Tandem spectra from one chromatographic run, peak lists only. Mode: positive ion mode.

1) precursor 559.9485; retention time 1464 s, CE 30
ms2 = [(543.9058,1.00),(339.9537,0.37),(181.2712,0.41),(76.6029,0.46)]

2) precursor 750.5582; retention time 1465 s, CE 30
ms2 = [(88.1120,1.00)]

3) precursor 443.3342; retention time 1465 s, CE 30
ms2 = [(443.3377,1.00),(126.8764,0.22),(80.1901,0.22),(66.4849,0.23)]

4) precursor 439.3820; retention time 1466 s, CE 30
ms2 = [(285.5150,0.81),(229.5362,0.79),(165.2257,0.75),(133.0855,1.00),(60.8334,0.94),(54.1613,0.78),(50.6296,0.74)]

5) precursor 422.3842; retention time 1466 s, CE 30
ms2 = [(134.3560,1.00),(100.7528,0.88),(90.3617,0.96)]

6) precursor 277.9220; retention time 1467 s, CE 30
ms2 = [(149.0231,0.29),(146.1544,0.42),(124.9231,0.24),(107.9667,1.00)]

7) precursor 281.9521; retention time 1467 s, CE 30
ms2 = [(152.0144,0.35),(104.9922,1.00),(73.9669,0.37),(54.0676,0.41)]

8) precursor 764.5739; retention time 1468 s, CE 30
ms2 = [(102.1276,1.00)]

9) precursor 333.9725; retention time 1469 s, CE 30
ms2 = [(286.6470,0.57),(198.3424,0.56),(177.2082,0.48),(172.6667,0.49),(104.9923,1.00),(67.3100,0.54),(55.3084,0.51)]

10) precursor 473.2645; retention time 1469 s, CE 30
ms2 = [(175.8007,0.21),(107.8916,0.23),(59.0603,1.00)]

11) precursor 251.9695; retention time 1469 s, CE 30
ms2 = [(200.4175,0.26),(138.3105,0.24),(102.1277,1.00),(83.8093,0.24),(52.6336,0.23)]

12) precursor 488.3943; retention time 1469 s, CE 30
ms2 = [(314.2803,0.93),(289.3815,0.93),(136.2982,1.00),(121.0567,0.87),(84.8419,0.80),(79.8057,0.91),(79.4446,0.98),(66.1795,0.82)]

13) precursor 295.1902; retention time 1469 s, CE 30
ms2 = [(251.1336,0.83),(248.7789,0.91),(238.2504,0.86),(211.1214,0.87),(185.1528,0.89),(166.8746,0.83),(151.9784,0.87),(144.0252,0.83),(136.8242,0.99),(135.0407,0.89),(118.8545,0.82),(102.0666,0.83),(78.8995,0.85),(76.8866,0.93),(66.9643,0.89),(63.9425,1.00),(54.9538,0.82),(54.9242,1.00)]

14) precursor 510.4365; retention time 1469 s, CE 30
ms2 = [(495.5318,0.90),(351.8728,1.00),(331.9929,0.85),(262.2980,0.90),(66.9684,0.91),(66.9477,0.94)]

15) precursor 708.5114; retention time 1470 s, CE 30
ms2 = [(701.9022,0.24),(612.2707,0.24),(607.3935,0.82),(551.3295,1.00),(495.2657,0.79),(481.8595,0.28),(457.0350,0.25),(408.1100,0.23)]

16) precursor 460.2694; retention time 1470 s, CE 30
ms2 = [(383.3160,0.59),(159.0648,1.00),(119.0857,0.77),(87.9957,0.26)]

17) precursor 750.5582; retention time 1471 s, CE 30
ms2 = [(88.1120,1.00)]

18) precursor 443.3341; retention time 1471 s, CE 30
ms2 = [(443.3333,1.00),(334.9833,0.14),(163.7392,0.14),(81.2946,0.14),(65.8834,0.14),(58.5673,0.15),(53.4760,0.13)]

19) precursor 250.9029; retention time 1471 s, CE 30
ms2 = [(133.1418,1.00),(132.1383,0.97),(118.1226,0.57),(115.0250,0.31),(107.9669,0.29)]

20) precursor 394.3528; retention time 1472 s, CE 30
ms2 = [(268.2215,1.00),(200.1867,0.79),(158.9091,0.86),(119.1484,0.80),(89.0593,0.78),(69.9143,0.86)]

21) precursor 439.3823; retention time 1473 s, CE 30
ms2 = [(282.7283,1.00),(264.7249,0.87),(255.1168,0.80),(228.8125,0.98),(157.9371,0.91),(61.9897,0.93)]

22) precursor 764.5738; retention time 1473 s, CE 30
ms2 = [(102.1276,1.00)]

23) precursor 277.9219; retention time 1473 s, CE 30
ms2 = [(261.5663,0.36),(146.1539,0.72),(107.9668,1.00),(69.8348,0.38),(60.6578,0.45),(57.1816,0.35),(52.3088,0.41)]

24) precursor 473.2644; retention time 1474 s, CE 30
ms2 = [(460.1562,0.29),(450.0136,0.32),(427.6875,0.29),(331.9411,0.31),(259.0711,0.31),(209.8443,0.34),(64.9828,0.31),(59.0603,1.00),(56.0420,0.30)]

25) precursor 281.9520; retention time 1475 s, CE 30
ms2 = [(277.3108,0.51),(186.7730,0.54),(135.1289,0.59),(104.9926,1.00),(60.0732,0.51)]

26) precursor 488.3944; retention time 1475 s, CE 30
ms2 = [(337.1190,0.83),(115.2588,1.00),(96.3669,0.95),(83.6784,0.93),(65.3364,0.77)]

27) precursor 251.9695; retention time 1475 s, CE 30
ms2 = [(247.3830,0.15),(237.7192,0.17),(109.9905,0.17),(102.1275,1.00),(80.3353,0.17)]

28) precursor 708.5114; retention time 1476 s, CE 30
ms2 = [(663.4547,0.54),(607.3953,0.71),(551.3277,0.78),(525.8990,0.48),(510.8289,0.40),(495.2645,1.00),(181.1424,0.51)]

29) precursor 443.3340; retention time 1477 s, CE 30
ms2 = [(443.3353,1.00),(393.6658,0.15),(181.9209,0.17),(88.9900,0.17)]

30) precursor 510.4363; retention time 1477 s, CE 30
ms2 = [(221.1248,0.89),(171.7969,1.00),(127.9799,0.88),(68.9423,0.97),(67.0703,0.82)]

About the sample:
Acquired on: Thermo Orbitrap ID-X Tribrid
Sample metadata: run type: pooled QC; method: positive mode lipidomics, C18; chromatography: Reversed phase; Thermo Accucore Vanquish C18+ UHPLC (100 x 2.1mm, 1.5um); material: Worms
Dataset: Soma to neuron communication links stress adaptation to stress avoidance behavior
